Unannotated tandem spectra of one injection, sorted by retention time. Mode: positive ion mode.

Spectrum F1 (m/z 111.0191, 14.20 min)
ProductMz,Relative %
84.947,10
88.003,47
97.008,100
98.005,40
99.015,11
100.012,29
106.013,80
106.089,9
107.009,27
108.984,7
109.013,17
111.021,12

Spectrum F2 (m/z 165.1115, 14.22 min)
ProductMz,Relative %
83.060,5
108.054,6
118.964,5
119.979,8
120.083,6
120.972,6
122.067,10
123.075,5
124.068,7
124.085,12
134.055,6
148.088,14
149.033,7
149.088,12
165.109,100

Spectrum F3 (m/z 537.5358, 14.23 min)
ProductMz,Relative %
254.249,2
281.294,11
282.278,100
283.281,20
284.284,2
299.304,14
300.305,4
537.535,55

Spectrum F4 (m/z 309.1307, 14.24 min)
ProductMz,Relative %
80.947,9
90.976,23
97.101,17
107.966,8
111.114,8
140.842,11
140.908,13
158.958,9
169.046,6
174.939,8
210.104,10
221.979,7
224.999,7
234.857,11
242.846,8
242.899,7
249.184,6
261.979,6
263.142,8
263.858,6
266.960,9
268.129,5
268.291,8
272.736,14
309.130,100

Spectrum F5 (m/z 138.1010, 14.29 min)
ProductMz,Relative %
80.948,4
110.071,5
110.095,11
116.966,7
118.960,5
119.060,5
121.077,7
138.099,100

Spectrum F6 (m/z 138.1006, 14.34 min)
ProductMz,Relative %
80.948,15
96.100,6
97.076,4
99.057,4
118.027,5
118.956,4
118.972,4
138.102,100

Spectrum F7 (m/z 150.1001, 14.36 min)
ProductMz,Relative %
80.947,34
81.066,5
82.941,5
84.045,6
109.072,7
116.970,5
133.073,4
150.101,100

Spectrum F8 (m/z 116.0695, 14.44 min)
ProductMz,Relative %
74.936,8
76.037,10
88.076,12
91.966,8
110.960,8
116.068,100

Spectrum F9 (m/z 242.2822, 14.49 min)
ProductMz,Relative %
106.951,9
107.968,49
117.958,9
158.965,13
162.906,10
175.949,9
184.885,10
201.054,12
220.996,8
223.977,10
242.286,100

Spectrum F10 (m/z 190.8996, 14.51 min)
ProductMz,Relative %
97.077,30
107.058,58
107.967,39
117.052,34
121.074,28
122.985,26
123.974,38
132.982,26
133.030,32
135.161,30
136.081,38
146.094,36
146.966,31
147.074,38
148.968,42
149.076,62
149.929,53
151.091,32
152.105,26
162.114,68
165.107,28
166.090,33
167.938,41
167.962,34
173.106,89
174.099,75
175.096,56
190.903,100

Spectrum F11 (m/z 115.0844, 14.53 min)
ProductMz,Relative %
74.937,8
93.947,7
115.085,100

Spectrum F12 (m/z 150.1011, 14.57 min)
ProductMz,Relative %
78.107,10
91.032,7
92.048,15
107.082,8
108.069,7
110.082,28
122.061,11
128.030,14
133.074,25
135.104,11
136.097,7
150.100,100

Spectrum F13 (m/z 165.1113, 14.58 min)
ProductMz,Relative %
83.058,11
84.077,3
111.085,3
122.985,4
123.049,2
123.094,3
124.050,3
124.084,14
125.082,12
125.104,2
126.067,2
135.074,2
142.043,3
146.962,3
147.089,6
148.086,6
148.115,2
149.089,3
165.112,100

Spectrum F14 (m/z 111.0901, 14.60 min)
ProductMz,Relative %
80.050,1
88.003,9
89.002,3
93.032,2
97.008,21
98.007,2
100.008,4
106.012,5
107.013,6
109.020,2
111.090,100

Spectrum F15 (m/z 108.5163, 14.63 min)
ProductMz,Relative %
87.004,10
88.003,7
89.005,9
91.868,4
95.011,7
96.007,7
97.008,36
98.013,100
106.014,20

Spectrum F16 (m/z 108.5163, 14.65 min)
ProductMz,Relative %
77.999,6
87.003,85
87.106,5
89.004,6
89.953,4
93.953,3
96.008,70
97.009,16
97.080,5
98.013,100
99.002,5
99.948,3
100.016,4
105.015,6
106.012,13

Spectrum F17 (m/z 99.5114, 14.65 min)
ProductMz,Relative %
75.072,2
78.999,5
87.004,13
88.003,31
89.002,3
96.008,7
97.009,100
98.004,7

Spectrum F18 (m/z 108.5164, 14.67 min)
ProductMz,Relative %
77.994,8
79.017,5
82.014,4
86.892,3
87.003,100
88.005,3
88.024,6
91.016,4
95.012,11
96.010,87
97.011,10
98.013,66
98.933,4
99.015,4
99.947,7
104.033,5
104.959,3
105.012,9
106.005,4

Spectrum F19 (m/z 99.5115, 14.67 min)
ProductMz,Relative %
77.999,5
87.003,53
88.003,32
92.948,7
96.008,23
97.009,100
97.121,4
97.992,5
98.006,29

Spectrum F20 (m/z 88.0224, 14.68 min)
ProductMz,Relative %
86.981,7
87.004,100
88.007,12

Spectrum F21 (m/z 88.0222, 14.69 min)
ProductMz,Relative %
77.997,57
86.503,100

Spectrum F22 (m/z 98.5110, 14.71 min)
ProductMz,Relative %
77.001,6
78.000,10
79.017,4
86.007,3
86.925,8
87.003,100
87.104,4
88.003,9
90.949,2
95.009,7
95.035,5
96.008,93
97.008,30

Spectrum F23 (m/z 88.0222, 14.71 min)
ProductMz,Relative %
76.999,90
77.998,100

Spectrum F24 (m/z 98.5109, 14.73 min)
ProductMz,Relative %
77.002,2
77.998,7
86.005,7
87.003,100
87.987,3
88.004,7
88.022,4
90.945,6
95.010,4
95.975,2
96.008,78
97.007,10

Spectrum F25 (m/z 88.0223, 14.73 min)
ProductMz,Relative %
77.000,13
77.999,39
85.003,10
86.005,100

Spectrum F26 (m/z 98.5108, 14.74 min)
ProductMz,Relative %
77.999,5
86.005,7
87.003,100
87.927,2
88.007,3
88.022,5
88.951,3
90.947,3
95.009,8
96.008,77
97.009,7

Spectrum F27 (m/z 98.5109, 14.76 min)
ProductMz,Relative %
77.999,7
86.006,3
87.002,99
88.005,3
90.949,5
92.948,2
95.009,7
96.008,100
97.008,3

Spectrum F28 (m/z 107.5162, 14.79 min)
ProductMz,Relative %
84.040,30
86.007,100
86.026,28
95.010,84
96.009,16
98.012,29
104.065,11
105.015,29

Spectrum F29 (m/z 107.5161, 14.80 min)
ProductMz,Relative %
86.005,100
87.002,41
93.019,75
95.009,80
96.010,41
97.007,25
97.091,17
97.951,29

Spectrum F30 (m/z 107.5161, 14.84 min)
ProductMz,Relative %
77.000,15
86.008,53
87.002,41
94.997,20
95.011,100
97.007,27
97.953,10
98.020,21

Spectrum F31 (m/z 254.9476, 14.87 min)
ProductMz,Relative %
168.923,8
169.931,9
183.908,7
184.967,11
185.970,11
195.908,11
199.937,10
212.942,10
212.969,9
213.055,9
213.920,85
214.044,12
214.923,23
216.937,10
230.900,9
230.951,20
231.930,74
232.925,27
233.028,10
233.932,8
236.935,14
243.067,17
246.932,14
249.909,10
249.960,11
250.866,8
250.933,16
254.948,100

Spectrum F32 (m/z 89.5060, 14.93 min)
ProductMz,Relative %
77.998,6
86.006,2
87.004,100

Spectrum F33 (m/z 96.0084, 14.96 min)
ProductMz,Relative %
77.998,10
78.997,7
82.997,13
86.005,8
87.003,100
89.936,10
90.947,24
92.881,11
93.954,7
94.061,7
96.008,54

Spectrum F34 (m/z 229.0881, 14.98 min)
ProductMz,Relative %
90.948,15
114.971,23
118.942,26
119.048,25
128.059,16
130.078,15
131.048,27
142.962,13
145.926,31
146.931,14
146.957,16
147.043,15
157.062,23
158.071,16
159.968,14
163.938,100
171.043,23
175.039,30
176.043,13
181.949,94
182.953,25
185.057,27
186.953,63
187.037,49
201.096,14
204.939,17
204.966,43
213.055,18

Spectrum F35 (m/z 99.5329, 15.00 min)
ProductMz,Relative %
77.999,5
86.006,4
87.003,100
88.006,2
89.028,3
90.947,7
91.984,2
95.009,8
96.008,61
97.009,9
98.006,2

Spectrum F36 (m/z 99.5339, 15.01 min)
ProductMz,Relative %
77.997,4
86.008,8
86.967,3
87.003,100
87.100,4
88.021,5
89.005,2
90.947,11
96.009,60
97.008,7
97.968,3
98.005,4

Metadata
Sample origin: Citrus sinensis
MS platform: maXis 4G
Preparation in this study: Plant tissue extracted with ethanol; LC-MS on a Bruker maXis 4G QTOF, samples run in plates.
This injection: hlb disease rating: 3.5; genotype: rootstock: Cleopatra Mandarin; strain: Temple; material: Leaf
Dataset: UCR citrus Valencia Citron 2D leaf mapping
